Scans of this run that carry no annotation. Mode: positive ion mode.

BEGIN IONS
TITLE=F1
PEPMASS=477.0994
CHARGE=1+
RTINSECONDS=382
477.0974 100
250.1605 15
216.0389 14
249.1570 9
183.0028 9
251.1641 6
433.1080 5
104.9925 5
135.0027 4
177.0132 4
317.0836 3
279.0450 3
216.0327 2
304.3672 2
405.8919 2
405.8768 2
195.0239 1
189.0130 1
237.0344 1
171.0025 1
469.5590 1
328.0390 1
END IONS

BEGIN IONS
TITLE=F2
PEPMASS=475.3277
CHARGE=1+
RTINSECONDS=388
249.1572 100
475.3249 15
201.1234 4
245.0768 4
243.1339 4
215.1026 4
72.0815 3
229.1185 3
200.9973 1
188.1617 1
172.9213 1
252.9988 1
82.9613 1
58.0389 1
76.1019 1
83.0044 1
75.9657 1
77.0700 1
END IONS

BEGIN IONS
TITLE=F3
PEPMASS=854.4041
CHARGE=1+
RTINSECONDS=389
484.2513 100
854.3991 88
405.6775 18
272.1719 17
405.6924 17
405.6628 17
614.4636 16
730.4663 14
407.9175 13
605.4132 13
764.0562 13
75.9483 13
420.6805 13
299.7044 13
100.0800 12
352.1614 12
197.1002 12
670.8487 12
315.0500 12
70.0516 11
62.9795 11
75.9470 11
END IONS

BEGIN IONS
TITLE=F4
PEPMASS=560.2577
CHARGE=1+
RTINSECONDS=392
229.1545 100
217.1127 25
245.0767 16
70.0658 11
316.1863 11
185.0920 9
217.0819 6
157.0970 4
217.1074 4
332.1086 3
314.0984 3
405.6676 2
418.8764 2
199.0711 2
312.9168 2
396.1865 2
129.1020 2
99.9545 2
133.8521 2
296.3526 2
102.0552 2
81.8867 2
END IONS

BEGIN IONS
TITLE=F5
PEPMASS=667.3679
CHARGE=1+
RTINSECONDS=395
215.9352 100
457.2288 41
554.2821 24
183.1492 19
423.2237 10
70.0658 8
310.0608 7
667.3648 7
528.5956 7
213.1225 7
326.1702 7
256.8945 7
480.8484 6
72.8914 6
158.8602 6
406.3955 6
326.3494 5
567.1306 5
211.1435 5
90.9129 5
59.0212 5
164.1674 5
END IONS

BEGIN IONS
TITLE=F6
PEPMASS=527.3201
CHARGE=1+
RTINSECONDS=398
230.1134 100
199.1439 22
217.9185 15
70.0657 11
329.1820 9
217.9251 6
171.1489 4
213.0871 4
197.1286 4
298.2126 4
305.2115 2
460.0046 2
286.9370 2
105.1232 2
116.8840 2
160.2090 2
147.0958 2
415.3141 2
138.1098 2
328.9991 2
103.0857 2
78.9008 2
END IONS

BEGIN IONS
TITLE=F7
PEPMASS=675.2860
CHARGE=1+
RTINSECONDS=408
229.1547 100
70.0658 18
304.3654 16
217.0819 14
405.4784 12
245.0765 11
360.1042 10
598.5902 9
321.6888 9
344.2738 9
615.8647 9
217.8124 8
82.9624 8
189.1846 8
200.0455 8
572.9952 8
380.9443 8
534.1701 8
222.0792 8
275.0975 8
75.9032 7
51.9220 7
END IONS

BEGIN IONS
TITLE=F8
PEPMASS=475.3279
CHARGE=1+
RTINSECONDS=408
215.0306 100
475.3254 95
249.1574 31
86.0971 7
405.4753 6
148.1212 5
75.9572 5
199.8829 5
133.0543 5
439.0594 5
83.0592 4
90.8753 4
440.9018 4
95.0179 4
90.9441 4
END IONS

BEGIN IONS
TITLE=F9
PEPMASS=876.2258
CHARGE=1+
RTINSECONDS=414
422.0536 100
333.0062 78
216.1269 52
216.1202 28
335.0216 13
359.0216 11
305.0114 11
514.0787 9
85.0290 8
136.0755 8
470.0899 8
180.0653 8
405.3604 7
129.0546 7
459.2746 6
801.5801 6
405.2175 6
838.6083 6
829.8515 6
372.6707 5
653.2297 5
158.0364 5
END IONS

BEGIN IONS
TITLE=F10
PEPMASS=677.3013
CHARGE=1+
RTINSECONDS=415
215.8124 100
330.1290 20
187.1076 12
215.1024 9
86.0970 8
405.4960 7
162.0258 7
75.8802 6
66.8999 6
588.7675 6
92.1021 6
240.1032 6
334.7847 6
264.2408 6
201.1234 6
442.7038 6
409.2953 6
660.5399 5
594.7079 5
130.8680 5
81.9260 5
277.3457 5
END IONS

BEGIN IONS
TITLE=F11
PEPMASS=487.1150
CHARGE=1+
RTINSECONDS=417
215.7591 100
327.0749 68
441.1069 47
309.0643 32
459.1169 12
304.3664 10
320.1259 8
405.2823 7
460.1564 7
165.0856 7
272.8952 6
430.0555 6
322.0198 6
252.8626 6
440.8444 6
79.0531 6
321.3860 6
180.0167 6
63.8976 5
END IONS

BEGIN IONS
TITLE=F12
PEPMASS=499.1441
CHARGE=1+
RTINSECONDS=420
499.1417 100
347.0945 19
402.1961 4
406.4144 3
158.9638 3
441.7452 3
406.4314 3
395.8675 3
125.9984 3
75.9606 3
406.4753 3
235.7382 3
124.0505 3
212.0424 3
86.9861 3
87.8868 3
406.4502 3
215.8848 3
199.9604 3
234.9500 3
322.7520 3
145.8799 3
END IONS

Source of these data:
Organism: Euploea core
Acquired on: Q Exactive
Study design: Untargeted metabolomics of a gut segment (midgut, MG1) from the butterfly Euploea core.
Dataset: Euploeacore ECMG1gutsegment untargeted mzxml
Repository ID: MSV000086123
